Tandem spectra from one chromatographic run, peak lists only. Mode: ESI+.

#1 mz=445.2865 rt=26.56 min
#Mass	norm. int.
389.224	100
445.287	48

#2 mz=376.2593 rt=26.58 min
#Mass	norm. int.
149.163	7
193.199	7
293.250	32
302.361	12
306.338	7
318.358	6
319.381	7
357.431	37
358.421	100
359.409	16

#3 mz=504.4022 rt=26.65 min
#Mass	norm. int.
138.149	11
321.382	28
364.434	11
378.299	12
392.399	72
444.486	12
459.447	26
476.536	100
486.549	31
487.473	36

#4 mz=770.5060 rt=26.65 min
#Mass	norm. int.
293.186	14
376.260	100
382.213	13
465.285	20
466.270	90
483.296	32
549.343	22
567.354	36
668.438	14
770.506	45

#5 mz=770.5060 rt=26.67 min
#Mass	norm. int.
293.294	4
376.440	61
465.468	12
466.471	100
549.590	19
566.894	4
567.571	83
629.856	4
668.638	84
752.732	7

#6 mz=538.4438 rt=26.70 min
#Mass	norm. int.
283.121	9
314.245	9
417.465	13
426.431	89
478.354	7
491.585	53
493.590	14
505.252	22
520.591	42
521.359	100

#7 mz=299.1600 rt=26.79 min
#Mass	norm. int.
149.150	97
243.188	100
243.987	9

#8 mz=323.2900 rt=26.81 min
#Mass	norm. int.
109.129	67
123.135	64
137.159	53
179.215	78
183.221	45
197.223	53
239.274	44
265.334	100
267.271	95
281.348	40

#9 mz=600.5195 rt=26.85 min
#Mass	norm. int.
376.419	17
446.539	20
487.767	4
488.537	100
585.695	4

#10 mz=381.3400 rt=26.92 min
#Mass	norm. int.
195.199	21
237.270	16
255.255	78
259.220	13
269.295	21
305.339	12
321.352	100
336.409	20
339.341	12
364.390	37

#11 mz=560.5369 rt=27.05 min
#Mass	norm. int.
140.173	48
309.322	36
336.391	51
422.175	26
447.515	55
501.571	18
502.653	17
524.605	25
542.589	100
543.532	34

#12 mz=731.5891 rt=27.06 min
#Mass	norm. int.
184.073	8
465.342	18
533.405	48
546.412	4
577.467	21
619.465	99
645.528	14
731.591	100

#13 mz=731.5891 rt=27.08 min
#Mass	norm. int.
466.497	4
533.572	13
618.839	7
619.630	100
620.334	5
645.704	13

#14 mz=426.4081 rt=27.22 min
#Mass	norm. int.
272.255	4
366.427	18
367.441	4
370.388	36
381.416	23
408.501	100
409.436	59

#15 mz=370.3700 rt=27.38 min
#Mass	norm. int.
147.156	33
162.145	38
195.033	51
244.289	37
295.120	58
309.730	23
311.349	31
329.233	100
335.657	36
343.370	32

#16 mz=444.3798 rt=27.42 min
#Mass	norm. int.
119.073	33
178.199	42
186.148	100
294.225	48
297.333	83
301.962	36
311.292	85
328.174	50
330.035	40
426.334	62

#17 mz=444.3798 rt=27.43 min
#Mass	norm. int.
360.239	16
387.392	23
390.155	14
398.657	15
402.455	17
412.674	14
416.681	15
425.725	55
427.475	100
428.256	18

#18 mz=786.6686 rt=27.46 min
#Mass	norm. int.
184.073	40
408.296	6
476.358	30
562.418	100
588.483	5
674.544	77
786.669	89

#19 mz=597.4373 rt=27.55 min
#Mass	norm. int.
521.450	4
534.507	13
537.605	6
539.652	7
541.648	8
552.682	5
565.627	6
573.071	5
579.652	38
580.692	100

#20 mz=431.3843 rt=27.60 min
#Mass	norm. int.
163.196	9
173.150	25
191.214	6
209.183	10
226.204	7
228.263	20
244.253	100
245.176	6
321.074	4
413.390	15

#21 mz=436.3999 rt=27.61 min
#Mass	norm. int.
313.296	5
314.289	10
391.441	100
418.479	12

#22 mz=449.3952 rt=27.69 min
#Mass	norm. int.
225.146	8
239.198	7
294.315	74
295.319	100
337.271	20
351.323	12
391.354	5
449.397	55

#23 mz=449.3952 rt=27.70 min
#Mass	norm. int.
225.251	63
296.209	70
338.230	16
393.401	100
394.087	18
414.412	12
419.437	14
430.663	32
432.481	62
433.460	17

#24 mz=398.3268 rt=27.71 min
#Mass	norm. int.
141.164	21
192.179	32
207.190	62
272.704	33
342.406	52
350.659	100
353.675	70

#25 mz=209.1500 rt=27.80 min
#Mass	norm. int.
95.096	6
149.048	19
152.178	6
163.184	11
167.107	10
191.168	100
192.103	14

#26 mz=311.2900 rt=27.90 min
#Mass	norm. int.
165.183	20
197.189	27
199.203	19
214.224	8
255.238	100
268.269	10
269.325	11
276.213	15
292.349	15

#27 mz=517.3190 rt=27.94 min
#Mass	norm. int.
377.369	10
391.338	7
404.440	8
443.471	7
461.397	38
472.495	10
481.567	13
498.577	23
499.563	100
500.486	13

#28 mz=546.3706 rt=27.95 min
#Mass	norm. int.
434.474	13
459.392	60
483.511	14
487.547	26
489.692	34
501.601	22
511.575	14
527.655	44
528.652	100
529.552	95

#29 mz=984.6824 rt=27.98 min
#Mass	norm. int.
199.196	22
227.199	100
228.011	5
331.345	6
459.542	5
531.484	4
872.068	6
923.806	5
966.744	8
967.852	44

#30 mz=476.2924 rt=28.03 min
#Mass	norm. int.
195.180	5
419.376	4
420.370	10
441.362	27
457.549	12
459.501	100

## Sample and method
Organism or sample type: Homo sapiens
Mass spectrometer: LTQ Orbitrap Velos
Preparation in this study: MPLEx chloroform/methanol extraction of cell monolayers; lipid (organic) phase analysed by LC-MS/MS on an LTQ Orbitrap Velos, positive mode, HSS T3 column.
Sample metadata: time: 48 h; method: lipidomics LC-MS/MS positive mode, HSS T3 column, LTQ Orbitrap Velos; material: primary human airway epithelial cells; treatment: icMERS-CoV infection
Study: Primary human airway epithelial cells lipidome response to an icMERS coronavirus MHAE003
